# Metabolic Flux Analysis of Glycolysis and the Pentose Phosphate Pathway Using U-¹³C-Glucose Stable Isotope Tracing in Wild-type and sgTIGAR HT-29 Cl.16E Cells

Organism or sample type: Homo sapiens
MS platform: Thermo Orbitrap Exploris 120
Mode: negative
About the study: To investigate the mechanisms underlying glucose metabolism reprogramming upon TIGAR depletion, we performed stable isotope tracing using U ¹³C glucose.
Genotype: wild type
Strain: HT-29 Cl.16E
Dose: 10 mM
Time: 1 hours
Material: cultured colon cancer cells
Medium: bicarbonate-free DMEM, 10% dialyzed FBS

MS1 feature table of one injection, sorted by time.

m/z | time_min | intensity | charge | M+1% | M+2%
288.9496 | 6.36 | 4.4e5 | - | - | -
171.9106 | 6.36 | 4.8e5 | - | - | -
146.9659 | 6.37 | 2.0e5 | - | - | -
78.9591 | 6.37 | 1.1e6 | - | - | -
317.0991 | 6.37 | 4.7e5 | 1 | 15 | -
115.0037 | 6.38 | 1.5e6 | - | - | -
112.0517 | 6.38 | 6.9e5 | - | - | -
88.9880 | 6.38 | 8.3e5 | - | - | -
135.0210 | 6.38 | 4.9e5 | - | - | -
141.0170 | 6.38 | 1.8e6 | - | - | -
134.8947 | 6.39 | 4.7e5 | - | - | -
261.0728 | 6.40 | 1.9e6 | 1 | 10 | 2
195.0331 | 6.40 | 5.5e5 | - | - | -
376.0432 | 6.40 | 8.6e5 | 1 | 11 | 7
398.0252 | 6.40 | 4.2e5 | 1 | 10 | -
275.0885 | 6.40 | 4.2e5 | 1 | 13 | -
194.0298 | 6.40 | 2.3e5 | - | - | -
271.0572 | 6.41 | 6.2e5 | 1 | 14 | -
88.9880 | 6.42 | 6.3e5 | - | - | -
143.9915 | 6.42 | 1.8e5 | - | - | -
402.0109 | 6.42 | 1.5e6 | 1 | 11 | 3
423.9929 | 6.43 | 2.4e5 | 1 | 17 | -
194.9058 | 6.43 | 1.9e6 | - | - | -
610.0901 | 6.43 | 9.1e5 | 1 | 16 | 5
272.8832 | 6.43 | 2.9e5 | - | - | -
195.9058 | 6.44 | 2.9e5 | - | - | -
282.9577 | 6.44 | 2.7e5 | - | - | -
143.9915 | 6.44 | 2.6e5 | - | - | -
146.9660 | 6.45 | 8.5e5 | - | - | -
116.9286 | 6.45 | 7.9e5 | - | - | -
89.0244 | 6.45 | 3.9e5 | - | - | -
141.0170 | 6.46 | 1.8e6 | - | - | -
88.9880 | 6.47 | 4.4e5 | - | - | -
88.0404 | 6.47 | 2.2e5 | - | - | -
620.0202 | 6.47 | 1.5e6 | 1 | 18 | 5
764.0503 | 6.47 | 1.0e6 | 1 | 24 | 6
89.0244 | 6.47 | 4.1e5 | - | - | -
195.0331 | 6.47 | 3.1e5 | - | - | -
82.4526 | 6.47 | 1.9e5 | - | - | -
663.9843 | 6.48 | 2.5e5 | 1 | 18 | -
846.0540 | 6.48 | 1.8e5 | 1 | 26 | -
141.0170 | 6.50 | 1.8e6 | - | - | -
129.0193 | 6.50 | 3.6e5 | - | - | -
175.0158 | 6.51 | 3.5e5 | - | - | -
130.9986 | 6.52 | 3.2e5 | - | - | -
197.0398 | 6.52 | 1.0e6 | - | - | -
115.0222 | 6.52 | 6.4e5 | - | - | -
117.0196 | 6.52 | 4.9e5 | - | - | -
624.9041 | 6.52 | 2.3e5 | - | - | -
196.0365 | 6.52 | 1.4e6 | - | - | -
129.0194 | 6.52 | 7.7e5 | - | - | -
73.0295 | 6.52 | 5.8e5 | - | - | -
610.1130 | 6.52 | 3.4e5 | - | - | -
296.0039 | 6.52 | 2.2e5 | - | - | -
646.8855 | 6.52 | 2.1e5 | - | - | -
111.0200 | 6.53 | 1.7e6 | - | - | -
173.0091 | 6.53 | 1.7e6 | - | - | -
526.9251 | 6.53 | 1.3e6 | 1 | 13 | -
297.0002 | 6.53 | 8.8e5 | 1 | 8 | 18
293.9971 | 6.53 | 5.8e5 | - | - | -
372.9707 | 6.53 | 4.0e5 | - | - | -
374.9774 | 6.53 | 1.9e5 | - | - | -
630.9112 | 6.53 | 1.9e5 | - | - | -
339.0471 | 6.53 | 1.9e5 | - | - | -
337.0405 | 6.53 | 6.0e5 | 1 | 12 | -
175.0158 | 6.53 | 5.2e5 | - | - | -
88.0404 | 6.53 | 2.3e5 | - | - | -
192.0231 | 6.54 | 2.0e6 | - | - | -
608.9155 | 6.54 | 5.3e5 | 1 | 28 | 13
520.9176 | 6.54 | 3.3e5 | - | - | -
602.9072 | 6.54 | 2.5e5 | - | - | -
113.0155 | 6.54 | 1.7e6 | - | - | -
173.0092 | 6.54 | 1.6e6 | - | - | -
505.4389 | 6.54 | 3.0e5 | - | - | -
790.8848 | 6.54 | 2.0e5 | 1 | 43 | -
1000.3939 | 6.54 | 2.0e5 | 2 | 98 | -
392.9034 | 6.55 | 1.9e6 | 1 | 14 | -
196.8949 | 6.55 | 3.0e5 | - | - | -
769.4012 | 6.55 | 2.9e5 | 2 | 83 | -
323.0287 | 6.55 | 2.7e5 | - | - | -
461.9248 | 6.55 | 2.2e5 | - | - | -
580.9293 | 6.55 | 2.2e5 | - | - | -
539.8787 | 6.55 | 1.8e5 | - | - | -
78.9591 | 6.55 | 2.0e6 | - | - | -
493.9459 | 6.55 | 2.0e6 | 2 | 32 | -
586.9337 | 6.55 | 1.1e6 | 1 | 22 | 13
746.9195 | 6.55 | 5.8e5 | 2 | 50 | -
496.4543 | 6.55 | 4.0e5 | 1 | 28 | -
1021.8750 | 6.55 | 2.9e5 | 1 | 61 | -
758.4112 | 6.55 | 2.9e5 | 1 | 51 | -
516.4301 | 6.55 | 2.6e5 | 2 | 57 | -
776.8881 | 6.55 | 2.4e5 | - | - | -
73.0295 | 6.56 | 1.4e6 | 1 | 5 | -
217.0030 | 6.56 | 9.8e5 | - | - | -
757.9106 | 6.56 | 7.2e5 | 1 | 33 | -
542.9280 | 6.56 | 6.1e5 | 1 | 14 | -
408.0117 | 6.56 | 5.4e5 | 1 | 10 | -
988.9028 | 6.56 | 4.0e5 | 1 | 35 | 18
509.9599 | 6.56 | 3.7e5 | - | - | -
254.4700 | 6.56 | 3.6e5 | 2 | 20 | -
966.9295 | 6.56 | 3.0e5 | 1 | 32 | -
624.8884 | 6.56 | 2.7e5 | 1 | 23 | 21
1032.8665 | 6.56 | 2.7e5 | 1 | 55 | -
527.9145 | 6.56 | 2.3e5 | - | - | -
780.3912 | 6.56 | 2.3e5 | 2 | 73 | -
999.8930 | 6.56 | 2.3e5 | 1 | 85 | -
442.9748 | 6.56 | 2.0e5 | - | - | -
1011.3839 | 6.56 | 1.9e5 | 2 | 154 | -
410.9139 | 6.56 | 1.1e6 | - | - | -
504.9313 | 6.56 | 9.4e5 | 1 | 24 | 10
569.9687 | 6.56 | 6.5e5 | 1 | 23 | -
768.9015 | 6.56 | 5.2e5 | - | - | -
252.9604 | 6.56 | 4.8e5 | - | - | -
1010.8832 | 6.56 | 4.6e5 | 1 | 63 | 19
548.9076 | 6.56 | 3.7e5 | 1 | 16 | -
505.4311 | 6.56 | 2.7e5 | 2 | 84 | -
397.9201 | 6.56 | 2.6e5 | - | - | -
522.9413 | 6.56 | 1.9e5 | - | - | -
394.9008 | 6.57 | 2.5e5 | - | - | -
99.0088 | 6.57 | 2.0e5 | - | - | -
760.4179 | 6.57 | 1.9e5 | 2 | 57 | -
526.9128 | 6.57 | 8.9e5 | - | - | -
252.4627 | 6.57 | 5.0e5 | - | - | -
203.0231 | 6.57 | 4.0e5 | - | - | -
141.0170 | 6.57 | 1.3e6 | - | - | -
194.9058 | 6.57 | 5.8e5 | - | - | -
779.8905 | 6.57 | 3.9e5 | - | - | -
202.0263 | 6.57 | 2.8e5 | - | - | -
515.9287 | 6.58 | 6.2e5 | - | - | -
175.0248 | 6.58 | 8.7e5 | - | - | -
194.0298 | 6.58 | 6.8e5 | - | - | -
822.0049 | 6.59 | 2.8e5 | 1 | 74 | -
112.0121 | 6.59 | 1.8e6 | - | - | -
117.0194 | 6.60 | 1.4e6 | - | - | -
800.0220 | 6.60 | 2.3e5 | 2 | 60 | -
832.9972 | 6.60 | 2.0e5 | 2 | 58 | -
175.0248 | 6.60 | 1.8e6 | 1 | 7 | -
811.0137 | 6.60 | 3.8e5 | 1 | 40 | -
822.5053 | 6.60 | 1.9e5 | 2 | 110 | -
113.0155 | 6.61 | 2.0e6 | - | - | -
157.0143 | 6.61 | 1.4e6 | 1 | 6 | -
580.0190 | 6.61 | 3.5e5 | 2 | 49 | -
86.0328 | 6.61 | 2.4e5 | - | - | -
886.0981 | 6.61 | 2.2e5 | 2 | 86 | -
558.0377 | 6.61 | 1.1e6 | 2 | 54 | -
569.0287 | 6.61 | 4.0e5 | 2 | 67 | -
875.6083 | 6.61 | 2.5e5 | 2 | 106 | -
115.0222 | 6.61 | 8.7e5 | - | - | -
554.1233 | 6.61 | 6.7e5 | 1 | 20 | 23
89.0244 | 6.61 | 4.3e5 | - | - | -
70.3478 | 6.61 | 3.3e5 | - | - | -
112.0517 | 6.62 | 6.9e5 | - | - | -
864.1168 | 6.62 | 3.9e5 | 2 | 80 | -
129.0194 | 6.62 | 9.4e5 | - | - | -
85.0295 | 6.62 | 8.0e5 | - | - | -
635.1207 | 6.62 | 5.4e5 | - | - | -
559.0380 | 6.62 | 4.0e5 | 2 | 50 | -
88.0404 | 6.62 | 3.3e5 | - | - | -
353.0043 | 6.62 | 2.8e5 | - | - | -
158.9391 | 6.62 | 1.8e5 | - | - | -
197.0398 | 6.63 | 1.8e6 | - | - | -
115.0222 | 6.63 | 1.1e6 | - | - | -
114.0189 | 6.63 | 9.2e5 | - | - | -
175.0159 | 6.63 | 7.1e5 | - | - | -
168.9894 | 6.63 | 4.9e5 | - | - | -
875.1070 | 6.63 | 4.0e5 | - | - | -
70.3478 | 6.63 | 3.9e5 | - | - | -
88.0121 | 6.63 | 2.9e5 | - | - | -
130.0227 | 6.63 | 2.8e5 | - | - | -
179.0462 | 6.63 | 2.5e5 | - | - | -
887.0975 | 6.63 | 2.3e5 | - | - | -
326.0429 | 6.63 | 2.3e5 | - | - | -
865.6171 | 6.63 | 2.0e5 | 1 | 56 | -
131.0261 | 6.63 | 1.9e5 | - | - | -
87.0087 | 6.63 | 1.4e6 | - | - | -
202.0788 | 6.63 | 1.4e6 | 1 | 19 | -
615.1442 | 6.63 | 8.2e5 | 1 | 17 | -
316.0596 | 6.63 | 8.0e5 | 2 | 19 | -
482.1021 | 6.63 | 3.7e5 | - | - | -
210.0884 | 6.63 | 2.9e5 | - | - | -
147.0299 | 6.63 | 1.9e5 | - | - | -
130.9986 | 6.64 | 5.1e5 | - | - | -
89.0244 | 6.64 | 5.0e5 | - | - | -
134.0473 | 6.64 | 4.0e5 | - | - | -
254.9816 | 6.64 | 2.5e5 | - | - | -
74.0248 | 6.64 | 2.0e5 | - | - | -
614.1424 | 6.64 | 1.2e6 | - | - | -
254.0783 | 6.64 | 9.7e5 | 1 | 17 | -
116.0256 | 6.64 | 9.0e5 | - | - | -
296.0634 | 6.64 | 9.0e5 | 2 | 24 | -
143.0462 | 6.64 | 6.3e5 | - | - | -
307.0752 | 6.64 | 4.0e5 | - | - | -
135.0210 | 6.64 | 2.5e5 | - | - | -
711.0698 | 6.64 | 1.9e5 | - | - | -
288.0660 | 6.64 | 1.9e5 | - | - | -
129.0194 | 6.65 | 9.7e5 | - | - | -
649.1010 | 6.65 | 6.1e5 | - | - | -
201.0710 | 6.65 | 4.3e5 | - | - | -
177.0226 | 6.65 | 2.0e5 | - | - | -
128.0353 | 6.65 | 9.5e5 | - | - | -
203.0866 | 6.65 | 6.9e5 | - | - | -
273.0018 | 6.65 | 1.9e5 | - | - | -
333.0286 | 6.66 | 6.1e5 | 2 | 34 | -
361.9962 | 6.66 | 2.8e5 | - | - | -
667.0644 | 6.66 | 1.8e6 | 1 | 29 | 47
197.0399 | 6.66 | 1.6e6 | - | - | -
334.0263 | 6.66 | 2.9e5 | 2 | 38 | -
636.1376 | 6.66 | 2.2e5 | - | - | -
689.0464 | 6.67 | 2.8e5 | - | - | -
196.0365 | 6.67 | 1.8e6 | - | - | -
281.0376 | 6.67 | 1.9e5 | - | - | -
175.0159 | 6.68 | 4.4e5 | - | - | -
671.0831 | 6.68 | 2.7e5 | 1 | 33 | 33
693.0645 | 6.68 | 2.4e5 | 1 | 34 | -
775.0680 | 6.68 | 2.2e5 | 1 | 45 | -
112.0122 | 6.68 | 1.5e6 | - | - | -
677.0905 | 6.68 | 1.1e6 | 1 | 27 | 9
753.0861 | 6.68 | 1.8e5 | 1 | 39 | -
116.9286 | 6.69 | 3.8e5 | - | - | -
236.9880 | 6.69 | 2.7e5 | - | - | -
447.0339 | 6.70 | 3.4e5 | - | - | -
463.9990 | 6.70 | 3.0e5 | 1 | 19 | -
115.0037 | 6.70 | 8.8e5 | - | - | -
135.0210 | 6.70 | 2.6e5 | - | - | -
141.0170 | 6.72 | 1.8e6 | - | - | -
189.0405 | 6.72 | 9.1e5 | 1 | 8 | -
116.9286 | 6.72 | 7.5e5 | - | - | -
146.9660 | 6.72 | 6.6e5 | - | - | -
143.9915 | 6.73 | 2.8e5 | - | - | -
171.0299 | 6.73 | 2.3e5 | - | - | -
141.0170 | 6.73 | 1.8e6 | - | - | -
116.9286 | 6.74 | 7.0e5 | - | - | -
134.8947 | 6.74 | 4.2e5 | - | - | -
272.8832 | 6.74 | 3.0e5 | - | - | -
194.9058 | 6.74 | 1.9e6 | - | - | -
113.0155 | 6.75 | 5.9e5 | - | - | -
135.0210 | 6.75 | 2.3e5 | - | - | -
196.0365 | 6.75 | 9.0e5 | - | - | -
112.0121 | 6.75 | 9.0e5 | - | - | -
168.9894 | 6.75 | 4.1e5 | - | - | -
89.0244 | 6.75 | 3.8e5 | - | - | -
129.0193 | 6.75 | 3.9e5 | - | - | -
474.0644 | 6.76 | 3.7e5 | 1 | 14 | -
173.0091 | 6.76 | 1.1e6 | 1 | 9 | -
197.0398 | 6.76 | 9.4e5 | - | - | -
116.9286 | 6.76 | 6.2e5 | - | - | -
115.0222 | 6.76 | 5.9e5 | - | - | -
308.9783 | 6.76 | 2.4e5 | - | - | -
196.0365 | 6.77 | 1.4e6 | - | - | -
195.0331 | 6.77 | 1.3e6 | - | - | -
112.0122 | 6.77 | 1.3e6 | - | - | -
87.0087 | 6.77 | 7.0e5 | - | - | -
129.0194 | 6.77 | 5.0e5 | - | - | -
114.0189 | 6.77 | 5.0e5 | - | - | -
85.0295 | 6.77 | 5.0e5 | - | - | -
116.0256 | 6.77 | 4.3e5 | - | - | -
312.9496 | 6.77 | 1.0e6 | 1 | 7 | -
168.9893 | 6.77 | 4.5e5 | - | - | -
394.9527 | 6.77 | 1.9e5 | - | - | -
465.9823 | 6.78 | 3.0e5 | - | - | -
623.9943 | 6.78 | 2.5e5 | - | - | -
410.9265 | 6.78 | 1.9e5 | - | - | -
644.9724 | 6.78 | 4.3e5 | 1 | 22 | -
295.9845 | 6.78 | 2.8e5 | - | - | -
294.9934 | 6.79 | 1.4e6 | - | - | -
113.0155 | 6.79 | 1.1e6 | - | - | -
202.0788 | 6.79 | 6.1e5 | 1 | 17 | -
168.9894 | 6.79 | 4.5e5 | - | - | -
323.0287 | 6.79 | 3.5e5 | - | - | -
175.0158 | 6.79 | 3.1e5 | 1 | 21 | -
196.8949 | 6.79 | 2.5e5 | - | - | -
638.9652 | 6.79 | 2.3e5 | - | - | -
622.9909 | 6.79 | 1.5e6 | - | - | -
141.0170 | 6.79 | 1.4e6 | - | - | -
115.0222 | 6.79 | 5.4e5 | - | - | -
584.0438 | 6.79 | 3.6e5 | - | - | -
612.0000 | 6.79 | 2.9e5 | 2 | 37 | -
113.0244 | 6.79 | 2.4e5 | - | - | -
300.0009 | 6.79 | 2.3e5 | - | - | -
607.0292 | 6.80 | 5.1e5 | - | - | -
246.9695 | 6.80 | 4.6e5 | - | - | -
297.0003 | 6.80 | 3.9e5 | - | - | -
203.0866 | 6.80 | 3.3e5 | - | - | -
629.0110 | 6.80 | 3.3e5 | - | - | -
173.0091 | 6.80 | 1.1e6 | - | - | -
141.0169 | 6.80 | 1.7e6 | - | - | -
194.0298 | 6.80 | 6.0e5 | - | - | -
134.8947 | 6.80 | 4.9e5 | - | - | -
116.0256 | 6.80 | 4.4e5 | - | - | -
89.0244 | 6.80 | 4.2e5 | - | - | -
175.0158 | 6.80 | 3.8e5 | - | - | -
293.9971 | 6.80 | 3.6e5 | - | - | -
474.9821 | 6.80 | 2.4e5 | - | - | -
639.1396 | 6.80 | 2.2e5 | 1 | 29 | -
372.9707 | 6.81 | 3.3e5 | - | - | -
337.0405 | 6.81 | 2.7e5 | - | - | -
495.9484 | 6.81 | 2.7e5 | - | - | -
419.9968 | 6.81 | 2.3e5 | - | - | -
130.9986 | 6.81 | 2.3e5 | - | - | -
393.0106 | 6.81 | 1.1e6 | 1 | 13 | -
499.9632 | 6.81 | 6.6e5 | 1 | 26 | 8
388.9446 | 6.81 | 4.1e5 | - | - | -
475.9870 | 6.81 | 2.8e5 | - | - | -
494.9589 | 6.82 | 1.2e6 | 1 | 14 | 5
112.0122 | 6.82 | 1.1e6 | - | - | -
398.0273 | 6.82 | 5.9e5 | 1 | 18 | -
249.4779 | 6.82 | 3.0e5 | - | - | -
231.0146 | 6.82 | 2.1e5 | - | - | -
494.9465 | 6.82 | 1.1e6 | - | - | -
414.9800 | 6.82 | 3.7e5 | - | - | -
194.9058 | 6.83 | 1.3e6 | - | - | -
499.9757 | 6.83 | 6.9e5 | - | - | -
516.9408 | 6.83 | 6.0e5 | - | - | -
88.9880 | 6.83 | 2.8e5 | - | - | -
131.0350 | 6.83 | 2.7e5 | - | - | -
96.9696 | 6.83 | 4.5e5 | - | - | -
516.9284 | 6.83 | 2.7e5 | - | - | -
598.9441 | 6.83 | 1.9e5 | 1 | 16 | -
112.0122 | 6.84 | 8.5e5 | - | - | -
146.9660 | 6.84 | 3.8e5 | - | - | -
576.9496 | 6.84 | 2.1e5 | 1 | 37 | -
133.0143 | 6.84 | 1.7e6 | - | - | -
115.0037 | 6.84 | 6.5e5 | - | - | -
134.8947 | 6.84 | 4.2e5 | - | - | -
521.9577 | 6.85 | 3.2e5 | - | - | -
194.9058 | 6.86 | 1.9e6 | - | - | -
195.9058 | 6.87 | 3.0e5 | 1 | 15 | -
78.9590 | 6.88 | 7.0e5 | - | - | -
535.0845 | 6.88 | 1.9e5 | - | - | -
96.9696 | 6.88 | 3.8e5 | - | - | -
116.9286 | 6.89 | 7.9e5 | - | - | -
78.9591 | 6.89 | 6.0e5 | - | - | -
282.9577 | 6.94 | 2.6e5 | 1 | 6 | -
116.9286 | 6.94 | 7.2e5 | - | - | -
194.9058 | 6.97 | 1.3e6 | - | - | -
116.9725 | 6.97 | 2.5e5 | - | - | -
387.0262 | 6.97 | 2.2e5 | 1 | 13 | -
116.9286 | 6.98 | 7.1e5 | - | - | -
305.0232 | 6.98 | 3.0e5 | - | - | -
143.9915 | 6.98 | 5.6e5 | 1 | 3 | -
410.9874 | 6.98 | 2.3e5 | 1 | 12 | -
364.9608 | 6.98 | 1.9e5 | - | - | -
146.9660 | 7.02 | 2.0e6 | - | - | -
89.0244 | 7.03 | 3.3e5 | - | - | -
133.0143 | 7.05 | 8.4e5 | - | - | -
112.0517 | 7.06 | 5.1e5 | - | - | -
231.0630 | 7.07 | 4.6e5 | 1 | 8 | -
533.2043 | 7.07 | 3.1e5 | - | - | -
178.0598 | 7.07 | 2.2e5 | 1 | 10 | -
255.1075 | 7.07 | 1.8e6 | - | - | -
419.1137 | 7.07 | 3.1e5 | - | - | -
369.1980 | 7.07 | 1.5e6 | 1 | 13 | 2
154.9474 | 7.07 | 3.9e5 | - | - | -
156.0779 | 7.08 | 3.5e5 | 1 | 9 | -
565.2917 | 7.08 | 2.6e5 | 1 | 18 | -
293.0633 | 7.08 | 2.0e5 | - | - | -
168.9894 | 7.08 | 4.6e5 | - | - | -
133.0143 | 7.09 | 8.5e5 | - | - | -
89.0244 | 7.09 | 3.5e5 | - | - | -
647.2948 | 7.09 | 1.8e5 | 1 | 25 | -
258.0820 | 7.09 | 1.8e6 | - | - | -
615.2073 | 7.09 | 2.1e5 | - | - | -
451.2011 | 7.10 | 3.5e5 | 1 | 19 | -
337.1107 | 7.10 | 3.0e5 | 1 | 14 | -
195.0863 | 7.10 | 2.2e5 | - | - | -
277.0894 | 7.10 | 1.9e5 | - | - | -
133.0143 | 7.12 | 7.4e5 | - | - | -
89.0244 | 7.12 | 3.2e5 | - | - | -
141.0170 | 7.12 | 1.6e6 | - | - | -
501.1168 | 7.12 | 2.5e5 | - | - | -
141.0170 | 7.15 | 1.7e6 | - | - | -
116.9286 | 7.18 | 6.9e5 | - | - | -
141.0170 | 7.19 | 1.9e6 | - | - | -
89.0244 | 7.23 | 3.0e5 | - | - | -
143.9915 | 7.25 | 6.1e5 | - | - | -
119.9470 | 7.25 | 2.0e5 | - | - | -
387.0262 | 7.25 | 2.1e5 | - | - | -
282.9577 | 7.31 | 2.0e5 | - | - | -
89.0244 | 7.32 | 2.6e5 | - | - | -
143.9915 | 7.33 | 6.3e5 | - | - | -
223.0200 | 7.35 | 2.3e5 | 1 | 10 | -
410.9874 | 7.35 | 2.8e5 | - | - | -
133.0143 | 7.36 | 3.8e5 | - | - | -
116.9725 | 7.38 | 2.7e5 | - | - | -
78.9590 | 7.40 | 2.7e5 | - | - | -
116.9286 | 7.43 | 6.7e5 | - | - | -
133.0143 | 7.43 | 3.8e5 | - | - | -
240.8708 | 7.45 | 2.0e5 | - | - | -
141.0170 | 7.45 | 1.8e6 | - | - | -
133.0143 | 7.45 | 3.9e5 | - | - | -
194.9058 | 7.45 | 1.2e6 | - | - | -
78.9590 | 7.46 | 2.9e5 | - | - | -
134.8947 | 7.46 | 2.4e5 | - | - | -
89.0244 | 7.47 | 2.7e5 | 1 | 6 | -
133.0143 | 7.50 | 4.9e5 | - | - | -
227.1013 | 7.50 | 6.5e5 | - | - | -
194.9058 | 7.52 | 1.1e6 | - | - | -
116.9286 | 7.52 | 6.0e5 | - | - | -
203.0569 | 7.52 | 2.3e5 | - | - | -
96.9696 | 7.52 | 2.3e5 | - | - | -
